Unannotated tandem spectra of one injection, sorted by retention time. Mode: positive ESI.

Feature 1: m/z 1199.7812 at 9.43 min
- Major: 1199.781
- Minor: 1197.786	226.950	1197.619	429.056	1042.788

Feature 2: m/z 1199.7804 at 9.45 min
- Major: 1199.777
- Minor: 1197.757	430.920	563.229	362.935	1198.222	158.947	336.926	729.301

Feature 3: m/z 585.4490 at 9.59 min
- Major: 585.443
- Minor: 451.290	226.959	158.966	529.379	529.341	162.056	583.504	176.073	244.974	270.248	519.367	107.966	529.421	331.216	132.979

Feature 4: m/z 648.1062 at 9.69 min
- Major: 264.271
- Moderate: 226.958	282.278	645.526	158.969	216.926
- Minor: 265.269	252.269	646.511	373.216	243.956	264.177	631.633	378.932	193.897	446.178

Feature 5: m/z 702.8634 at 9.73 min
- Major: 226.953
- Moderate: 158.966	362.933
- Minor: 184.077	294.944	227.953	391.245	502.883	107.979	176.064	700.599	160.979	216.918	409.199	565.428	499.262	529.554	151.074	607.480	167.065

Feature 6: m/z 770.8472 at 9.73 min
- Major: 226.954
- Moderate: 158.969	362.917
- Minor: 294.933	430.909	200.959	227.956	158.936	176.979	216.925	252.875	226.866	768.699	412.794	427.009	768.156	276.921	518.463

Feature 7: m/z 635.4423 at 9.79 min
- Major: 635.440	226.955
- Moderate: 158.968	243.128	620.423
- Minor: 578.383	294.936	244.140	264.271	227.964	633.527	298.021	362.939	392.310	458.797	229.096	268.289	245.130	605.400	159.954	567.492

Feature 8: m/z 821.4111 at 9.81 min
- Major: 685.434	686.436
- Moderate: 687.445
- Minor: 226.955	685.258	688.425	216.919	685.164	218.918	703.430

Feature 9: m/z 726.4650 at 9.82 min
- Major: 685.435	686.438
- Moderate: 687.442

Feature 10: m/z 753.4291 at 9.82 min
- Major: 685.438
- Moderate: 686.425	226.952	687.454
- Minor: 685.249	687.409	216.925	686.303	703.441	414.844	495.257	226.917	412.847	607.429	158.970	274.917	607.382	325.103	751.527	361.189	419.219

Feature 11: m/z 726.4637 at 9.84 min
- Major: 685.432	686.435
- Moderate: 687.436

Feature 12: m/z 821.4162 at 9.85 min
- Major: 685.435
- Moderate: 686.436	226.953	687.440
- Minor: 687.398	686.339	158.970	270.975	163.097	158.162	216.928	704.445	380.975	284.907	726.492	382.809

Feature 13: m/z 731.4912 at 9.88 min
- Major: 687.439	686.438
- Moderate: 688.444	226.951	158.967
- Minor: 688.392	324.900	184.078	216.925	270.977	528.845	687.296	691.544	244.978	200.955	689.444	727.457	687.578	685.246	727.986	433.275	294.943

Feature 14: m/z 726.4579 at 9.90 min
- Major: 685.431	686.435
- Moderate: 687.439
- Minor: 726.460

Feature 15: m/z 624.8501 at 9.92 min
- Major: 622.031
- Moderate: 623.031	226.950	216.923	540.004	158.962
- Minor: 218.922	541.010	477.974	393.966	284.912	476.000	558.014	413.986	331.956	282.275	455.979	539.927	352.897	352.943	622.918	306.941	135.001	309.966	395.951	287.968	264.266	227.953	329.974	289.943	340.366	310.995	559.497

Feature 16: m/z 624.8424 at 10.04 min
- Major: 622.026
- Moderate: 623.037	226.951	540.006	477.984	158.967
- Minor: 216.910	455.985	216.933	218.922	475.963	200.952	558.011	621.866	541.003	475.991	415.971	393.939	331.953	333.957	438.998	557.961	539.921	264.275	148.945	314.198	294.949	340.343	151.025	284.951	208.969	352.938	282.966	456.994	225.965

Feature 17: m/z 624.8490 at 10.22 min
- Major: 622.030
- Moderate: 226.954	216.922	218.921	158.970	623.028	540.011	477.990	264.252
- Minor: 287.958	539.941	340.358	621.903	331.967	476.003	558.019	539.973	135.011	329.968	456.000	311.257	413.984	457.981	162.044	248.991	176.069	200.953	541.007	228.960	393.975	351.958	289.938	186.957	269.952	337.201	287.143

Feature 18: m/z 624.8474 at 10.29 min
- Major: 622.030
- Moderate: 540.006	623.037	226.958	216.929	158.961
- Minor: 218.924	621.923	558.014	393.968	200.953	477.958	475.990	478.001	434.949	340.369	621.878	352.950	351.968	395.966	204.979	457.992	413.960	254.919	291.913	416.951	340.329	315.002	286.987	455.954	270.971	248.004	290.936

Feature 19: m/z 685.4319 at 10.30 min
- Major: 685.434
- Moderate: 226.951	216.927
- Minor: 158.967	359.020	479.302	239.086	355.081	303.233	226.922	239.110	281.007	360.040	167.053	430.050	297.788	142.947	345.208

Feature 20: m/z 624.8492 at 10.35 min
- Major: 622.030
- Moderate: 226.952	158.970	623.019	539.976	621.933	477.961	477.991
- Minor: 540.017	415.975	216.922	218.926	200.957	264.270	291.935	475.987	558.002	340.361	226.917	413.973	162.054	331.966	289.942	352.932	495.991	244.032	206.980	134.020	264.230

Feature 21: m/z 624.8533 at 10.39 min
- Major: 622.025
- Moderate: 540.011	623.036	216.921	226.953	218.922	226.933	264.260	158.970
- Minor: 393.972	557.993	413.991	158.952	135.006	340.348	455.982	477.999	236.938	200.954	622.938	413.961	559.006	212.924	284.063	541.004	371.959	623.119	212.983	286.996	342.217	414.975	290.931	391.996	395.967	623.319	311.297

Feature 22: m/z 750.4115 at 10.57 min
- Major: 709.380	711.374	710.392
- Moderate: 226.949	712.381	270.966	710.293
- Minor: 711.251	216.918	134.999	136.006	340.935	158.966	649.499	244.981	616.559	403.193	181.005	285.007	747.615

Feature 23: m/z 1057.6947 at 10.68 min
- Major: 226.953
- Moderate: 158.972	362.928	853.728
- Minor: 379.930	227.953	718.631	853.552	270.967	312.992	226.911

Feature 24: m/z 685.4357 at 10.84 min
- Major: 685.436
- Minor: 619.517	314.179	620.406

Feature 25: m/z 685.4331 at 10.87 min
- Major: 685.436
- Moderate: 226.954
- Minor: 670.085	372.269	620.549

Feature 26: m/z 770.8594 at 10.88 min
- Major: 226.955
- Moderate: 158.960	362.924	430.915
- Minor: 228.958	453.954	569.047	294.908

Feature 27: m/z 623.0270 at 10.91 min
- Major: 540.008	557.987
- Moderate: 125.995	413.979	477.974	216.930	373.961	265.946	393.966	558.030	264.261	621.389	352.971	351.956	415.978	455.991	226.961	158.944	281.003	158.965	329.956	311.952	373.905	200.963	353.958	519.950

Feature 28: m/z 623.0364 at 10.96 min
- Major: 540.007	477.986	539.967	475.999	226.949
- Moderate: 216.919	393.975	558.016	541.006	331.944	204.977	311.292	415.960	289.942	455.977	413.970	158.962	185.989	264.265	164.020	300.266	456.991	620.585	306.933	247.029	621.518	348.955	112.000	217.033	557.967	292.927	287.950	333.185

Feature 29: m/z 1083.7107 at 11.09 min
- Major: 226.952	158.969
- Moderate: 880.747
- Minor: 879.737	227.947	226.869	911.741

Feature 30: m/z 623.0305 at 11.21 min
- Major: 540.011	623.023
- Moderate: 477.985	558.009	621.500	475.992	191.964	475.963	374.938	350.999	416.958	329.966	281.007

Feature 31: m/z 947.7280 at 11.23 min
- Major: 879.745	880.736
- Moderate: 881.746	597.480	598.478
- Minor: 880.621	624.499	599.504	200.958	879.549	306.248	577.516	625.518	575.459	880.552	270.969	599.411	338.945	623.476	889.550	603.550

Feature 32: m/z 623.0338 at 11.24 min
- Major: 540.010	623.040	477.999
- Moderate: 455.991	475.983	415.966	477.898	370.926	349.945	541.011	274.235	176.072	289.934	207.963	457.972	272.250	539.885

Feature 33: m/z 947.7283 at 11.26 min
- Major: 879.732	880.730
- Moderate: 881.737	880.622	597.473	601.513	879.612
- Minor: 881.666	882.767	623.495	879.554	625.504	880.482	226.942	577.505	597.532	602.520	113.106	149.054	239.225	880.157

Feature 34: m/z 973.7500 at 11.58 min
- Major: 905.757	906.758
- Moderate: 226.951	430.909	907.773	906.675	498.916	362.929
- Minor: 624.503	601.506	906.453	623.479	905.411	625.526	498.880	907.678	905.600	903.755

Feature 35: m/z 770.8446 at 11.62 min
- Major: 226.953
- Moderate: 158.964	362.915
- Minor: 294.940	430.904	226.899	162.055	270.970	503.294

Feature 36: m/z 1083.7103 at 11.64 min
- Major: 226.952	158.967
- Moderate: 158.946
- Minor: 879.722	364.952	880.741	226.900	599.479

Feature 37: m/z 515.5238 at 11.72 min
- Major: 515.528
- Moderate: 158.968	176.075
- Minor: 226.952	135.006	241.042	243.931	256.250

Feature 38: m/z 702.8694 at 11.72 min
- Major: 226.954	158.969
- Moderate: 362.928
- Minor: 226.902	294.929	700.656	158.925	133.106	365.980

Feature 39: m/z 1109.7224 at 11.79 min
- Major: 226.953
- Moderate: 158.969	430.918	566.876	362.926
- Minor: 905.783	498.903	567.895	362.898	906.755	770.839	294.942	702.874

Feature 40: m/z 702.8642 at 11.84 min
- Major: 226.955
- Moderate: 158.968	294.936
- Minor: 362.930	227.949	161.030	188.884	567.408

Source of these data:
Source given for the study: animalia
Acquired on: maXis
Preparation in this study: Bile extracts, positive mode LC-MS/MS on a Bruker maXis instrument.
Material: bile
Method: positive mode LC-MS/MS, maXis
Project: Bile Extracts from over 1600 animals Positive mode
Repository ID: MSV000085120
